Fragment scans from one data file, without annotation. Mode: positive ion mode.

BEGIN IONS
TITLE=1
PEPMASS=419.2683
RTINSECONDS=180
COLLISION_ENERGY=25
149.0232 4
154.0862 24
166.1073 46
172.0968 7
197.1284 16
215.1390 100
216.1427 8
267.1723 3
306.2025 38
307.2058 4
312.2022 6
336.7180 47
337.2196 14
367.2338 22
368.2371 3
401.2387 4
419.2682 93
END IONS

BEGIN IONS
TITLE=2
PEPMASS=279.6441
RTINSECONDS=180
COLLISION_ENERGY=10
149.0234 100
246.0758 26
261.2221 35
263.1024 78
END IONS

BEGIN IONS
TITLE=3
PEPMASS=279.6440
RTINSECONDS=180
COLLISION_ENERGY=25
81.0700 5
95.0857 5
109.1012 3
128.1071 7
149.0234 10
154.0863 23
172.0969 8
184.1206 4
185.0942 9
194.0994 100
197.1286 4
198.0836 3
200.0706 4
207.0891 30
215.1390 5
221.0922 3
227.0705 7
243.1272 5
246.0763 5
249.1161 5
253.0861 4
258.1231 17
262.1350 8
271.1405 27
END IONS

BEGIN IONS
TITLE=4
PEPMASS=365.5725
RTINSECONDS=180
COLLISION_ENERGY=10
215.1390 100
297.1970 43
356.2424 18
END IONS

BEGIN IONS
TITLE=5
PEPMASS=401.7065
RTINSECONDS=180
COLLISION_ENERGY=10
86.0966 2
101.0710 7
175.1190 28
197.1286 8
215.1389 9
225.1233 17
241.0820 3
243.1339 18
246.1561 9
258.1081 10
281.1442 4
288.0828 3
302.0003 2
302.1449 6
303.1018 7
303.1775 68
304.1809 7
325.1870 3
353.1817 60
354.1845 8
371.1927 4
383.3306 4
383.6952 7
384.1891 5
392.7007 38
393.2023 12
401.7060 100
END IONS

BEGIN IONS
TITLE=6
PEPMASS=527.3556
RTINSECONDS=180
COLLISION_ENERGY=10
526.3427 1
526.8460 1
527.3553 100
END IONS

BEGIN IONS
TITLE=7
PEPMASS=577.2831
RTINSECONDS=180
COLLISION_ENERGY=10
276.1191 1
302.1708 1
355.1975 1
373.2082 4
377.1666 5
484.2399 1
502.2506 9
503.2535 1
559.2726 1
577.2824 100
END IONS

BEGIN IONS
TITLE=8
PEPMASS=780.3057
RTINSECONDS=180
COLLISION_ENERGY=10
780.3048 100
END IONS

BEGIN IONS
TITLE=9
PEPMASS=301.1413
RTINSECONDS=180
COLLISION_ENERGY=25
57.0702 11
69.0701 9
71.0858 11
72.0811 27
81.0701 10
83.0857 8
86.0966 21
89.0599 14
95.0857 10
97.1013 7
109.1013 8
110.0715 24
133.0861 9
143.0452 11
154.0864 10
156.0769 21
157.1336 15
171.0054 38
173.1293 7
185.1281 12
189.0159 100
236.1759 9
240.0545 10
254.1863 28
255.1713 7
258.1450 21
282.1813 25
301.1403 84
END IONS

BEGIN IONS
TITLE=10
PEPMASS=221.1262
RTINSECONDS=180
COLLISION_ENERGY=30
56.9649 8
84.9598 14
102.9703 4
113.9638 4
122.0577 100
174.0438 4
192.9110 5
210.9217 3
END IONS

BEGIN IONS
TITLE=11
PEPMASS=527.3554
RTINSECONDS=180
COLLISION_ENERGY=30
125.1071 2
143.1175 1
154.0861 8
169.1335 1
171.1126 2
172.0966 1
187.1439 1
196.1444 6
197.1283 2
214.1549 8
215.1388 3
252.1706 1
296.1966 8
314.2072 7
338.2548 4
356.2648 1
367.2340 1
385.2440 4
466.3020 9
467.3059 1
483.3286 6
509.3437 1
527.3551 100
END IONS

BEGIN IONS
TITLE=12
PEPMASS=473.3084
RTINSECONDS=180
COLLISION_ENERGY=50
71.0604 4
72.0444 3
110.0964 5
114.1025 4
115.0865 4
153.1021 7
154.0862 100
155.0895 6
171.1127 13
172.0967 8
196.1444 10
197.1284 17
214.1547 3
215.1389 6
242.1496 3
END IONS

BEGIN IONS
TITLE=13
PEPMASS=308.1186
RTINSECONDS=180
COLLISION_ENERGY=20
81.0701 4
95.0856 6
109.1013 5
144.1020 5
177.0071 3
244.1180 4
258.0962 6
262.1285 10
264.0923 9
277.1001 7
285.0143 4
286.1053 100
290.1229 8
308.1181 13
END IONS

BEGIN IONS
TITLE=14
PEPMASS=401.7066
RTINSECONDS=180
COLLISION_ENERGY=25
84.0446 28
86.0966 39
101.0711 74
102.0551 10
129.0659 11
141.0659 6
158.0924 6
175.1191 29
197.1285 100
198.1321 8
213.0871 6
215.1391 75
216.1426 6
225.1234 39
241.0820 17
242.1498 13
243.1339 9
246.1561 9
258.1083 12
299.0300 7
302.0001 8
302.1442 6
303.1018 17
303.1775 93
304.1802 8
353.1818 29
365.3203 5
383.3308 11
END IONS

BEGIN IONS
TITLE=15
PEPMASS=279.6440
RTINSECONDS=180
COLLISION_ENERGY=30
81.0699 4
95.0856 4
128.1070 8
149.0233 5
154.0863 26
163.0810 5
170.0888 4
172.0968 6
176.0888 3
185.0941 15
194.0994 100
197.1285 5
198.0837 6
200.0708 3
203.0941 3
207.0891 37
215.1391 7
227.0704 11
243.1272 4
249.1169 3
253.0860 5
258.1231 11
262.1352 6
271.1405 12
END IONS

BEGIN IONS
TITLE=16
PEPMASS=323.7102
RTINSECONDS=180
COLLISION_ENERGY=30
101.0598 4
110.0964 4
111.0441 4
118.0862 5
135.1128 4
153.1022 9
154.0862 100
155.0895 7
171.1128 17
172.0968 16
189.1234 4
196.1445 30
197.1285 45
198.1321 4
214.1551 12
221.1390 7
242.1683 15
243.1616 46
245.1495 3
251.1733 15
270.1813 8
287.2078 5
288.1919 14
305.2183 9
314.2074 6
END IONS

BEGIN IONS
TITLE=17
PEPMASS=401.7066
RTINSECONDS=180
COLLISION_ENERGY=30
70.0654 5
84.0446 51
86.0967 71
101.0712 81
102.0552 16
112.0871 6
115.0868 5
129.0661 18
141.0660 11
158.0926 16
175.1191 41
197.1285 100
198.1321 7
213.0871 7
215.1391 75
216.1426 6
225.1234 27
229.1297 5
241.0818 16
242.1498 11
246.1560 8
258.1083 8
286.1508 7
303.1015 12
303.1775 84
304.1808 8
353.1819 12
383.3308 8
END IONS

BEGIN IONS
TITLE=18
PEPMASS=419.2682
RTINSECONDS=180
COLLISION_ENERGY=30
154.0862 61
155.0895 5
166.1073 50
172.0968 10
184.1205 4
196.1446 4
197.1284 30
214.1550 7
215.1390 100
216.1426 8
245.1497 3
267.1722 4
288.1916 4
305.2181 4
306.2027 30
307.2061 3
312.2025 3
336.7181 22
337.2195 6
367.2339 40
368.2371 6
419.2686 12
END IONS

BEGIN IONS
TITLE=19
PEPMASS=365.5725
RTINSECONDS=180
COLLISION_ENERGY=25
102.0912 3
110.0964 3
118.0862 5
154.0862 59
155.0896 5
172.0968 20
197.1284 42
198.1321 4
215.1390 100
216.1426 9
221.1390 16
243.1618 3
245.1494 5
252.1670 7
270.1811 9
288.1917 33
289.1950 4
297.1972 5
302.8670 7
303.2013 3
306.2024 21
331.2341 5
356.2420 3
END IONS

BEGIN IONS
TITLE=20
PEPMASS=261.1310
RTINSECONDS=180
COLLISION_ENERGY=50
55.0542 10
55.9344 32
56.0495 35
56.9648 100
57.0697 6
61.0108 49
70.0649 6
72.9372 11
84.0442 5
84.0806 5
84.9597 76
85.0284 14
87.0263 11
90.9477 16
91.0541 7
93.0697 5
98.9751 5
102.9703 19
108.9581 6
120.0806 7
120.9805 7
129.9023 8
134.0123 6
134.9962 6
147.9130 7
165.9235 9
192.9110 9
210.9217 8
END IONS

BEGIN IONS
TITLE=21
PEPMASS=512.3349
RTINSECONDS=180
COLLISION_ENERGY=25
301.1412 6
413.2661 100
414.2693 18
END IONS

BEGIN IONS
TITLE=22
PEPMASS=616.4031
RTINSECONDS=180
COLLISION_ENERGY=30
154.0860 38
171.1127 8
172.0968 18
196.1442 22
197.1284 64
214.1548 31
215.1389 86
232.1658 17
257.1972 8
275.2079 18
342.2016 16
367.2337 44
384.2608 14
385.2439 100
386.2483 11
402.2706 42
410.2758 24
427.3024 14
428.2866 59
429.2893 9
445.3129 39
598.3911 28
599.3803 11
616.4024 77
END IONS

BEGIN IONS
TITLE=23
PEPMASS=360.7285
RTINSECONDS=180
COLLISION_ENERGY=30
118.0862 6
153.1021 9
154.0862 100
155.0895 27
166.1073 6
171.1128 76
172.0969 79
173.1001 18
189.1234 4
190.1270 3
196.1445 3
197.1285 24
245.1496 4
262.1762 11
263.1601 10
270.1812 13
288.1918 29
289.1957 3
325.1952 5
342.2218 24
343.2054 50
344.2077 6
END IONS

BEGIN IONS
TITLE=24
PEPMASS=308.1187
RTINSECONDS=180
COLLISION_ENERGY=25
67.0546 5
81.0701 9
84.0447 6
95.0858 11
109.1014 8
123.1170 4
144.1021 7
154.0863 3
158.9967 5
177.0072 5
235.0938 7
244.1182 6
255.0872 3
258.0964 14
262.1287 18
264.0924 18
272.1132 4
277.1002 11
285.0143 5
286.1055 100
287.1082 4
290.1232 9
308.1171 4
END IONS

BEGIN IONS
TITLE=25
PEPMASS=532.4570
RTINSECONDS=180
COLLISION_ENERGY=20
88.0374 7
170.9683 3
181.0592 8
199.0697 9
217.0804 80
218.0838 5
245.0755 100
246.0791 10
316.1128 12
506.2502 5
506.4497 4
517.2505 5
517.4487 3
518.7708 5
525.6513 11
525.8513 13
526.0493 5
526.2524 3
529.0551 24
529.2550 26
529.4558 20
529.6570 8
529.8569 3
END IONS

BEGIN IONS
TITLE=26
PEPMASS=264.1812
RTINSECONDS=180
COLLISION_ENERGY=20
154.0863 15
170.1232 100
172.0969 21
245.2264 3
255.1760 23
264.1812 4
END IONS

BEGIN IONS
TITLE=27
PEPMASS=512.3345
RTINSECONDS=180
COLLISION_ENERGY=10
413.2659 100
414.2694 17
END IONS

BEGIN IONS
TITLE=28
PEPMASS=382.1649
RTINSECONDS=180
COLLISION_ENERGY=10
283.0959 100
284.0992 7
301.1064 5
382.1633 4
END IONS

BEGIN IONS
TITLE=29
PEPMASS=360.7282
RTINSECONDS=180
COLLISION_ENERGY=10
171.1129 1
172.0968 1
360.7288 100
END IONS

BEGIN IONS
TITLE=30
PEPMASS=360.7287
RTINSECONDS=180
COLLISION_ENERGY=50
82.0653 7
110.0601 6
110.0965 9
118.0863 12
126.0914 6
153.1023 6
154.0863 100
155.0896 10
171.1128 6
172.0969 14
196.1445 3
197.1285 23
270.1813 4
END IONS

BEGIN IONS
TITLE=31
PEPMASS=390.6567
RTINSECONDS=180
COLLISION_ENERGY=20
102.0548 4
110.0711 63
111.0744 3
138.0660 4
148.0602 10
149.0232 5
181.1082 2
253.0930 14
285.1192 7
303.1325 24
317.1299 20
326.1352 9
342.1406 3
381.6512 9
382.1522 3
390.6565 100
END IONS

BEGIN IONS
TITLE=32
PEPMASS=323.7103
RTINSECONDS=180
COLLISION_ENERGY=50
82.0652 8
110.0601 7
110.0965 9
118.0863 9
126.0914 7
153.1023 14
154.0863 100
155.0896 7
171.1128 6
172.0969 10
196.1445 15
197.1285 22
END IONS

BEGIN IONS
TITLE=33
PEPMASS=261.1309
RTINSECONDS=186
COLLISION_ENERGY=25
80.9475 1
84.9594 2
86.0961 1
102.9699 1
120.0804 1
176.0155 1
220.9060 1
237.9082 2
255.9188 1
261.1309 100
END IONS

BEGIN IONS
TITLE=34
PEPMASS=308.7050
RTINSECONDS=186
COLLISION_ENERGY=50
82.0652 9
99.0680 5
110.0601 8
110.0965 9
126.0914 8
153.1024 11
154.0863 100
155.0896 7
171.1128 9
172.0969 14
184.1207 3
196.1446 17
197.1285 22
END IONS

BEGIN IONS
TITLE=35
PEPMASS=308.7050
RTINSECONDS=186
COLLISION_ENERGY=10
172.0969 1
215.1391 1
267.0036 1
278.1789 1
285.0143 1
299.7001 2
300.1911 3
300.6928 1
308.7051 100
END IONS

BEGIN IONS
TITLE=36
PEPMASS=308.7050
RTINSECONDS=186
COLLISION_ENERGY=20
154.0863 42
155.0896 3
171.1128 3
172.0969 89
173.1003 6
184.1208 4
189.1235 7
196.1446 4
197.1285 12
214.1552 7
215.1390 35
216.1426 3
232.1657 4
236.1683 4
269.1735 7
278.1788 31
290.6946 4
291.1849 3
299.6998 25
300.1912 24
300.6925 6
308.7051 100
END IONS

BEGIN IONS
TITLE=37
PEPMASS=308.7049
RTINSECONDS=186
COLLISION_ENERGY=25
154.0862 87
155.0895 6
171.1128 7
172.0968 100
173.1001 7
184.1206 12
189.1234 6
193.1259 5
196.1445 13
197.1284 22
206.1337 4
214.1551 15
215.1389 32
232.1656 4
236.1680 3
257.1973 6
269.1733 8
278.1786 13
299.6997 9
300.1906 6
308.7048 11
END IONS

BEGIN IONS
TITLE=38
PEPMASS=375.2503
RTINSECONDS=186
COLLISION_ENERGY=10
80.9461 1
256.8200 1
258.8170 1
284.8901 1
288.0137 1
333.8515 1
334.1580 1
335.1667 3
351.8240 1
375.2502 100
END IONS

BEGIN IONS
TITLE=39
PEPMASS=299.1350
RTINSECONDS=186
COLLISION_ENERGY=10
253.1179 1
258.0295 1
276.8730 1
276.8963 1
276.9540 1
281.1243 1
283.1752 1
299.1348 100
END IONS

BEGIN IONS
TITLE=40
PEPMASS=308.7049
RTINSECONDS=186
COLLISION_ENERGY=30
142.1100 4
154.0863 100
155.0895 7
171.1128 10
172.0968 66
173.1002 4
184.1206 18
193.1261 5
196.1445 19
197.1286 25
206.1337 4
214.1551 14
215.1390 19
239.1867 5
240.1707 4
257.1974 8
269.1735 3
END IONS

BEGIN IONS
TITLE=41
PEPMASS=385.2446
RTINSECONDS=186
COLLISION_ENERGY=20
172.0969 1
214.1552 1
385.2448 100
END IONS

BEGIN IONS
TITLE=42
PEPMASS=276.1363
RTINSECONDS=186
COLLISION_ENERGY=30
57.0696 34
60.0805 4
85.0281 32
100.1118 100
132.0568 7
141.0100 10
148.0755 5
167.0257 8
184.0522 33
END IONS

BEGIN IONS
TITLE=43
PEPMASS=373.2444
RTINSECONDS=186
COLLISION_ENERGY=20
154.0863 5
172.0969 5
197.1285 3
215.1391 26
216.1427 2
245.1496 1
266.1786 1
279.1865 4
279.6884 1
287.6995 1
288.1901 1
300.7076 1
306.2026 7
307.2059 1
309.7128 2
336.7181 4
337.2195 1
342.7180 2
343.2199 1
364.2395 7
364.7407 3
367.2337 1
373.2446 100
END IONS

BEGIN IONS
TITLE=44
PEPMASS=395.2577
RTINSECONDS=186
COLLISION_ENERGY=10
215.1391 5
288.1920 1
364.7314 3
365.2332 1
395.2578 100
END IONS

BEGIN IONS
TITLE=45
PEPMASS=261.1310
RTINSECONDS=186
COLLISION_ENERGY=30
56.0492 1
56.9645 2
57.0695 1
69.0695 1
72.0804 1
80.9476 2
81.0695 1
84.0805 1
84.9595 3
85.0281 1
86.0961 1
93.0695 1
95.0852 1
102.9700 1
104.0527 1
107.0851 1
116.9855 1
120.0805 1
121.1008 1
146.9961 1
149.0117 1
158.9962 1
161.0118 1
176.0155 2
177.0069 1
219.0176 1
237.9083 1
261.1309 100
END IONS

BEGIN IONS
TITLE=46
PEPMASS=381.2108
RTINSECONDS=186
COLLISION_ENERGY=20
154.0861 1
172.0968 1
215.1391 1
253.1633 1
363.2002 1
381.2108 100
END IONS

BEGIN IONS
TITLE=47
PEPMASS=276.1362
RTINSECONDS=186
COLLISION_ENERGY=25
57.0699 13
85.0284 17
100.1120 100
141.0101 5
184.0523 17
276.1359 8
END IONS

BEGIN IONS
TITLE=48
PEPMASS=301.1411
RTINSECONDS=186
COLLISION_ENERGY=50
55.0543 15
55.9344 11
56.9649 90
57.0700 12
62.9818 15
67.0543 14
69.0700 11
70.0652 25
71.0492 11
72.0808 41
81.0700 16
84.0808 26
84.9597 100
85.0284 31
86.0965 45
88.0217 14
102.9703 32
105.0699 12
110.0712 11
116.9859 11
120.9808 18
156.0332 12
161.0120 11
173.0133 67
174.0437 53
192.0541 18
192.9148 17
202.0387 13
END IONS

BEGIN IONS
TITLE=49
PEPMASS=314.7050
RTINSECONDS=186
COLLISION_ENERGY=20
154.0863 16
157.1153 7
171.1128 8
172.0967 11
189.1234 5
196.1444 5
197.1286 3
242.1680 100
243.1710 3
287.2076 15
305.6997 22
306.2027 5
314.7049 32
END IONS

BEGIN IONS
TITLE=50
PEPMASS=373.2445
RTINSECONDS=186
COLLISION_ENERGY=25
154.0862 47
171.1127 5
172.0968 20
197.1285 25
215.1390 100
216.1426 8
221.1485 3
227.1390 3
245.1497 5
266.1788 5
279.1864 21
279.6883 5
288.1906 4
300.7075 4
306.2024 24
309.7128 7
336.7180 9
342.7181 5
364.2392 16
364.7400 6
367.2337 9
373.2445 85
END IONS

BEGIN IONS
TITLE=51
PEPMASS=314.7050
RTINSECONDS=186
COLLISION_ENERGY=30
57.0698 3
100.0755 4
102.0914 8
110.0963 5
118.0862 4
153.1022 19
154.0862 96
155.0896 6
157.1153 23
171.1127 14
172.0968 23
184.1205 4
189.1233 3
196.1444 27
197.1284 26
214.1550 4
215.1391 4
233.1627 10
242.1680 100
269.1976 8
270.1811 4
287.2076 21
END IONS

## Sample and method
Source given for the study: Homo sapiens
Title: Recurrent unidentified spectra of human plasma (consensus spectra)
